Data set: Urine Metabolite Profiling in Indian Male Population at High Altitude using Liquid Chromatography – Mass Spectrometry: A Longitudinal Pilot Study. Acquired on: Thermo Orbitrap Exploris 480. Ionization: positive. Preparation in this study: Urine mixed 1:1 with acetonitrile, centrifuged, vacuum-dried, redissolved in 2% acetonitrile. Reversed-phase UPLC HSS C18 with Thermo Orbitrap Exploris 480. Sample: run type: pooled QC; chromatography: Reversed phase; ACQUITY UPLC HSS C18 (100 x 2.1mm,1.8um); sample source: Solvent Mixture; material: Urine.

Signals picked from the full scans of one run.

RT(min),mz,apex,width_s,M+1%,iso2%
0.15,113.964,1.9e6,10,-,-
0.32,113.964,1.8e6,15,-,-
0.59,128.019,6.0e6,4,-,-
0.59,110.009,6.0e6,4,-,-
0.63,303.028,8.2e6,6,25,26
0.64,189.047,1.4e7,6,3,13
0.64,123.041,1.3e7,5,4,16
0.64,143.997,1.1e7,5,-,-
0.64,242.995,9.1e6,5,-,-
0.64,167.013,7.1e6,5,6,-
0.64,148.026,6.8e6,5,8,-
0.64,284.022,5.5e6,5,21,33
0.64,100.025,5.5e6,5,-,-
0.64,400.940,5.2e6,5,-,-
0.64,156.014,5.2e6,5,11,13
0.64,169.046,4.4e6,5,-,-
0.64,124.036,4.0e6,5,11,14
0.64,171.042,3.8e6,6,16,-
0.64,234.182,3.5e6,5,-,-
0.64,442.962,3.1e6,5,-,-
0.64,402.937,2.9e6,5,39,-
0.64,240.968,2.9e6,5,-,-
0.64,165.036,2.6e6,6,-,-
0.64,188.052,2.4e6,5,-,-
0.64,425.953,2.3e6,5,37,-
0.64,168.051,2.2e6,5,-,-
0.64,444.959,2.2e6,5,-,-
0.64,186.019,2.2e6,5,-,-
0.64,232.929,1.9e6,5,-,-
0.64,100.029,1.9e6,5,-,-
0.64,205.025,1.8e6,6,-,-
0.64,443.963,1.8e6,5,-,-
0.64,129.979,1.8e6,5,-,-
0.64,540.882,1.7e6,5,-,-
0.66,152.036,1.7e7,5,10,5
0.66,265.016,1.3e7,5,19,24
0.66,257.978,1.0e7,5,13,20
0.66,258.973,9.0e6,5,23,12
0.66,159.150,8.0e6,5,9,-
0.66,200.973,7.8e6,5,23,25
0.66,234.962,6.7e6,5,10,13
0.66,142.046,6.2e6,5,14,18
0.66,198.940,6.1e6,5,14,17
0.66,219.985,5.0e6,5,8,-
0.66,286.959,4.6e6,5,27,38
0.66,163.003,4.3e6,5,-,-
0.66,423.956,3.8e6,5,-,-
0.66,276.984,3.4e6,5,-,-
0.66,382.929,3.3e6,5,-,-
0.66,401.941,2.8e6,5,-,-
0.66,244.993,2.6e6,5,-,-
0.66,182.963,2.6e6,5,-,-
0.66,398.907,2.5e6,5,23,41
0.66,330.932,2.5e6,5,28,-
0.66,426.902,2.4e6,5,33,43
0.66,214.918,2.3e6,5,-,-
0.66,424.957,2.1e6,4,-,-
0.66,124.041,2.0e6,5,-,-
0.66,512.887,2.0e6,5,48,40
0.66,337.970,1.8e6,5,-,-
0.66,384.926,1.8e6,5,38,-
0.66,496.910,1.8e6,5,-,-
0.66,268.948,1.7e6,5,-,-
0.66,442.879,1.7e6,5,-,-
0.66,110.011,1.7e6,5,-,-
0.68,353.948,2.8e6,5,25,21
0.68,325.161,2.5e6,4,-,-
0.68,147.113,2.4e6,5,-,-
0.68,146.165,2.4e6,7,-,-
0.68,487.215,1.8e6,3,-,-
0.69,386.926,2.2e6,3,-,-
0.71,232.909,4.1e6,3,-,-
0.73,156.077,1.4e7,9,5,-
0.73,284.880,8.7e6,3,-,-
0.73,300.854,7.0e6,3,-,-
0.73,196.869,4.6e6,4,-,-
0.73,142.939,4.4e6,4,-,-
0.73,404.840,3.1e6,3,-,-
0.73,306.862,2.8e6,3,-,-
0.73,420.814,2.5e6,3,-,-
0.73,262.898,2.2e6,3,-,-
0.73,322.836,2.0e6,3,-,-
0.73,316.828,1.8e6,4,-,-
0.74,262.908,3.1e6,6,-,-
0.74,110.072,3.0e6,9,-,-
0.74,205.155,2.4e6,5,-,-
0.74,178.059,2.3e6,5,-,-
0.74,284.890,1.8e6,5,-,-
0.76,124.087,2.5e6,5,-,-
0.76,222.889,1.9e6,4,-,-
0.76,300.863,1.8e6,4,-,-
0.77,164.930,1.6e7,6,-,-
0.77,175.058,9.8e6,4,-,-
0.77,142.948,9.1e6,6,-,-
0.77,189.047,7.6e6,4,-,-
0.77,112.896,7.0e6,3,-,-
0.77,175.145,6.7e6,5,-,-
0.77,205.069,5.7e6,4,-,-
0.77,196.878,4.7e6,4,-,-
0.77,203.053,4.2e6,7,-,-
0.77,145.047,4.0e6,4,-,-
0.77,217.069,2.8e6,4,-,-
0.77,158.922,2.8e6,6,-,-
0.77,238.863,2.3e6,4,-,-
0.77,114.893,2.0e6,3,-,-
0.77,241.019,2.0e6,8,-,-
0.79,129.066,1.0e7,6,12,-
0.79,192.075,7.3e6,3,-,-
0.79,168.064,4.3e6,3,-,-
0.79,244.080,3.9e6,4,-,-
0.79,175.072,3.4e6,14,-,-
0.79,140.069,3.2e6,7,-,-
0.79,277.090,2.4e6,8,-,-
0.79,241.130,2.2e6,6,-,-
0.79,335.096,1.9e6,7,-,-
0.79,169.059,1.7e6,4,-,-
0.81,118.061,1.0e7,4,-,-
0.81,106.086,9.1e6,4,-,-
0.81,137.052,7.1e6,4,-,-
0.81,193.155,6.4e6,5,-,-
0.81,154.059,4.3e6,5,-,-
0.81,478.165,3.0e6,4,-,-
0.81,104.082,1.9e6,4,-,-
0.82,160.097,1.7e7,5,10,-
0.82,228.123,8.7e6,4,-,-
0.82,157.061,8.2e6,6,-,-
0.82,160.037,7.7e6,4,-,-
0.82,251.115,5.5e6,3,-,-
0.82,242.125,4.3e6,4,-,-
0.82,399.145,2.9e6,4,-,-
0.82,225.124,2.9e6,4,-,-
0.82,176.011,2.9e6,4,-,-
0.82,259.141,2.7e6,5,-,-
0.82,176.067,2.6e6,4,-,-
0.82,357.250,2.3e6,4,-,-
0.82,231.146,2.2e6,4,-,-
0.82,245.136,1.9e6,3,-,-
0.82,170.033,1.8e6,5,-,-
0.84,104.071,1.3e7,4,-,-
0.84,204.154,1.0e7,4,-,-
0.84,171.077,1.0e7,3,-,-
0.84,198.087,6.4e6,5,-,-
0.84,128.082,5.0e6,4,-,-
0.84,146.118,4.7e6,3,-,-
0.84,226.372,4.3e6,10,-,-
0.84,213.124,4.3e6,4,-,-
0.84,120.066,4.0e6,5,-,-
0.84,113.071,2.5e6,3,-,-
0.84,264.120,2.4e6,7,-,-
0.84,453.126,1.8e6,5,-,-
0.86,342.178,1.0e7,4,-,-
0.86,251.101,9.5e6,4,-,-
0.86,246.109,9.0e6,4,-,-
0.86,365.106,8.9e6,8,18,-
0.86,257.161,8.4e6,4,-,-
0.86,127.050,8.1e6,3,-,-
0.86,143.082,7.7e6,5,-,-
0.86,132.102,6.3e6,4,-,-
0.86,243.098,5.4e6,5,-,-
0.86,247.093,4.6e6,5,-,-
0.86,205.119,4.5e6,5,-,-
0.86,190.119,4.2e6,6,-,-
0.86,187.108,3.7e6,6,-,-
0.86,381.080,3.6e6,4,-,-
0.86,364.160,3.2e6,3,-,-
0.86,261.109,3.1e6,5,-,-
0.86,281.075,2.9e6,4,-,-
0.87,130.086,1.2e7,10,10,-
0.87,233.125,8.0e6,4,-,-
0.87,114.091,7.1e6,4,-,-
0.87,197.054,6.3e6,6,-,-
0.87,242.016,6.2e6,3,-,-
0.87,174.113,5.3e6,13,-,-
0.87,175.108,5.2e6,4,-,-
0.87,110.060,3.8e6,6,-,-
0.87,318.130,3.5e6,5,-,-
0.87,206.103,3.2e6,7,-,-
0.87,256.091,3.1e6,10,-,-
0.87,187.058,2.5e6,8,-,-
0.87,166.084,2.4e6,4,-,-
0.87,262.104,2.2e6,3,-,-
0.87,230.116,2.2e6,3,-,-
0.87,227.064,2.1e6,8,-,-
0.87,228.098,2.1e6,5,-,-
0.87,236.150,1.8e6,4,-,-
0.89,129.102,1.3e7,5,-,-
0.89,248.113,7.9e6,4,-,-
0.89,247.141,6.3e6,6,-,-
0.89,278.124,6.2e6,4,-,-
0.89,205.082,5.7e6,7,-,-
0.89,144.106,5.0e6,6,-,-
0.89,144.099,4.3e6,4,-,-
0.89,258.047,4.2e6,8,-,-
0.89,353.135,4.1e6,6,-,-
0.89,349.111,3.0e6,8,-,-
0.89,697.228,2.7e6,6,-,-
0.89,216.109,2.6e6,5,-,-
0.89,543.133,2.6e6,7,-,-
0.89,195.134,2.1e6,5,-,-
0.89,485.138,2.0e6,8,-,-
0.89,332.096,1.8e6,9,-,-
0.89,142.939,1.7e6,4,-,-
0.90,114.055,1.1e7,4,-,-
0.90,527.159,9.1e6,6,17,-
0.90,142.123,6.3e6,5,-,-
0.90,161.092,5.9e6,5,-,-
0.90,154.098,5.6e6,5,-,-
0.90,194.048,4.1e6,8,-,-
0.90,216.098,4.1e6,7,-,-
0.90,314.085,3.1e6,9,-,-
0.90,224.059,2.5e6,7,-,-
0.90,238.039,2.3e6,7,-,-
0.90,204.087,2.2e6,7,-,-
0.90,219.084,2.0e6,4,-,-
0.90,152.071,1.8e6,8,-,-
0.90,175.004,1.8e6,7,-,-
0.90,195.074,1.8e6,5,-,-
0.92,167.093,1.1e7,5,-,-
0.92,212.005,8.3e6,4,-,-
0.92,283.042,7.5e6,5,-,-
0.92,189.074,6.8e6,5,-,-
0.92,254.089,3.5e6,4,-,-
0.92,390.153,3.4e6,5,-,-
0.92,158.093,3.0e6,9,-,-
0.92,604.246,2.6e6,5,-,-
0.92,626.227,2.1e6,5,-,-
0.92,260.088,1.9e6,6,-,-
0.94,277.094,1.4e7,5,15,-
0.94,163.043,7.7e6,6,-,-
0.94,201.160,6.4e6,5,-,-
0.94,369.130,3.9e6,4,-,-
0.94,186.088,3.5e6,5,-,-
0.94,351.032,2.9e6,4,-,-
0.94,125.071,2.6e6,17,-,-
0.94,111.055,2.2e6,21,-,-
0.94,109.032,2.2e6,5,-,-
0.94,219.009,1.9e6,4,-,-
0.94,156.102,1.8e6,12,-,-
0.95,211.069,1.5e7,5,8,-
0.95,188.103,1.1e7,4,-,-
0.95,283.033,9.7e6,5,-,-
0.95,189.087,7.2e6,9,-,-
0.95,261.145,7.0e6,9,-,-
0.95,181.072,6.4e6,3,-,-
0.95,245.077,6.1e6,6,-,-
0.95,689.212,5.5e6,6,23,-
0.95,231.171,5.3e6,6,-,-
0.95,133.061,5.3e6,7,-,-
0.95,209.056,4.2e6,6,-,-
0.95,291.107,4.2e6,5,-,-
0.95,631.078,3.6e6,4,-,-
0.95,380.118,3.1e6,5,-,-
0.95,218.127,2.8e6,4,-,-
0.95,227.043,2.6e6,5,-,-
0.95,242.114,2.4e6,13,-,-
0.95,132.066,2.3e6,9,-,-
0.95,270.122,2.1e6,5,-,-
0.95,173.079,2.1e6,6,-,-
0.95,402.983,2.0e6,6,-,-
0.95,155.045,1.8e6,6,-,-
0.95,155.043,1.8e6,9,-,-
0.97,100.076,1.0e7,5,-,-
0.97,178.054,9.2e6,4,11,-
0.97,102.091,5.6e6,4,-,-
0.97,126.092,4.8e6,8,-,-
0.97,128.082,4.7e6,6,-,-
0.97,115.050,4.4e6,6,-,-
0.97,239.139,3.2e6,5,-,-
0.97,211.105,3.1e6,6,-,-
0.97,256.105,2.7e6,7,-,-
0.97,147.090,2.5e6,4,-,-
0.97,387.009,2.3e6,5,-,-
0.97,511.129,2.3e6,4,-,-
0.97,176.128,2.2e6,4,-,-
0.97,248.020,2.1e6,5,-,-
0.97,623.102,2.0e6,4,-,-
0.97,241.130,2.0e6,5,-,-
0.98,136.049,1.4e7,5,-,-
0.98,339.142,1.3e7,4,-,-
0.98,177.087,6.4e6,8,-,-
0.98,199.069,5.9e6,4,-,-
0.98,451.158,5.0e6,3,-,-
0.98,185.129,4.8e6,6,-,-
0.98,198.038,3.6e6,4,-,-
0.98,199.156,3.5e6,5,-,-
0.98,301.162,3.0e6,7,-,-
0.98,190.061,2.9e6,4,-,-
0.98,180.088,2.6e6,4,-,-
0.98,204.137,2.4e6,4,-,-
0.98,200.035,2.3e6,3,-,-
0.98,186.113,2.1e6,6,-,-
0.98,470.110,1.9e6,7,-,-
0.98,153.058,1.9e6,8,-,-
0.98,253.080,1.7e6,5,-,-
1.00,157.097,1.7e7,9,9,-
1.00,231.098,1.4e7,12,10,-
1.00,173.092,1.3e7,6,-,-
1.00,357.051,1.2e7,5,-,-
1.00,154.061,1.1e7,5,-,-
1.00,112.051,7.8e6,5,-,-
1.00,208.072,5.3e6,4,-,-
1.00,227.086,3.9e6,4,-,-
1.00,368.157,3.4e6,8,-,-
1.00,379.033,3.3e6,5,-,-
1.00,124.039,2.5e6,9,-,-
1.00,395.007,2.3e6,5,-,-
1.00,221.065,2.1e6,7,-,-
1.00,328.114,1.8e6,7,-,-
1.00,357.214,1.8e6,7,-,-
1.00,146.095,1.7e6,6,-,-
1.02,181.072,1.5e7,9,9,-
1.02,341.048,1.3e7,4,-,-
1.02,168.113,9.3e6,5,-,-
1.02,163.123,8.9e6,4,-,-
1.02,182.081,6.6e6,4,-,-
1.02,123.055,5.8e6,5,-,-
1.02,199.083,5.7e6,11,-,-
1.02,255.134,5.7e6,5,-,-
1.02,286.151,5.4e6,4,-,-
1.02,302.088,5.4e6,7,13,-
1.02,300.229,4.8e6,4,-,-
1.02,243.146,4.8e6,4,-,-
1.02,344.146,4.4e6,5,-,-
1.02,236.999,4.1e6,4,-,-
1.02,172.061,3.7e6,8,-,-
1.02,157.072,3.5e6,12,-,-
1.02,133.032,3.5e6,13,-,-
1.02,252.973,3.3e6,6,-,-
1.02,335.069,2.5e6,5,-,-
1.02,261.095,2.5e6,5,-,-
1.02,429.026,2.4e6,3,-,-
1.02,121.040,2.4e6,4,-,-
1.02,241.080,2.3e6,7,-,-
1.02,364.118,1.9e6,6,-,-
1.02,343.043,1.8e6,3,-,-
1.02,166.086,1.8e6,5,-,-
1.02,851.265,1.8e6,5,-,-
1.02,291.113,1.8e6,15,-,-
1.02,313.053,1.8e6,7,-,-
1.02,280.139,1.7e6,8,-,-
1.03,116.071,1.7e7,6,5,-
1.03,258.109,1.6e7,5,12,-
1.03,286.140,1.5e7,5,13,-
1.03,172.097,1.2e7,5,9,-
1.03,351.159,1.1e7,8,19,-
1.03,210.061,1.1e7,4,-,-
1.03,247.141,1.1e7,5,-,-
1.03,126.066,1.0e7,5,-,-
1.03,145.134,9.6e6,5,-,-
1.03,407.044,8.7e6,4,-,-
1.03,426.064,7.2e6,5,-,-
1.03,212.005,5.3e6,4,-,-
1.03,273.109,5.1e6,5,-,-
1.03,248.113,4.7e6,10,-,-
1.03,206.114,4.1e6,6,-,-
1.03,243.171,3.3e6,4,-,-
1.03,193.035,3.3e6,5,-,-
1.03,274.093,3.1e6,4,-,-
1.03,175.024,2.9e6,5,-,-
1.03,244.093,2.6e6,6,-,-
1.03,416.131,2.5e6,7,-,-
1.03,145.050,2.4e6,6,-,-
1.03,219.098,2.2e6,6,-,-
1.03,206.048,2.0e6,6,-,-
1.03,184.108,1.9e6,5,-,-
1.03,232.989,1.7e6,4,-,-
1.05,150.078,1.4e7,3,-,-
1.05,168.066,3.3e6,5,-,-
1.05,247.093,2.8e6,6,-,-
1.05,327.130,2.7e6,7,-,-
1.05,137.027,2.2e6,8,-,-
1.05,315.178,1.9e6,8,-,-
1.05,154.050,1.8e6,11,-,-
1.07,325.253,5.6e6,4,-,-
1.07,102.130,5.5e6,3,-,-
1.07,313.065,4.7e6,4,-,-
1.07,283.117,4.5e6,4,-,-
1.07,186.076,3.5e6,8,-,-
1.07,337.065,2.7e6,4,-,-
1.07,255.146,2.2e6,6,-,-
1.07,291.083,2.0e6,5,-,-
1.07,226.373,2.0e6,18,-,-
1.07,134.045,2.0e6,6,-,-
1.08,114.055,1.3e7,5,-,-
1.08,250.038,9.9e6,9,10,-
1.08,469.107,6.8e6,5,-,-
1.08,247.129,5.7e6,11,17,-
1.08,167.070,5.6e6,5,-,-
1.08,167.057,3.3e6,6,-,-
1.08,226.069,2.2e6,7,-,-
1.08,252.054,2.0e6,5,-,-
1.08,144.113,1.7e6,9,-,-
1.10,184.058,9.8e6,8,8,-
1.10,171.149,2.9e6,7,-,-
1.10,197.054,2.6e6,8,-,-
1.10,245.114,2.4e6,15,-,-
1.10,228.098,2.2e6,6,-,-
1.10,136.037,2.2e6,11,-,-
1.10,275.161,1.7e6,7,-,-
1.11,283.141,1.1e7,7,11,-
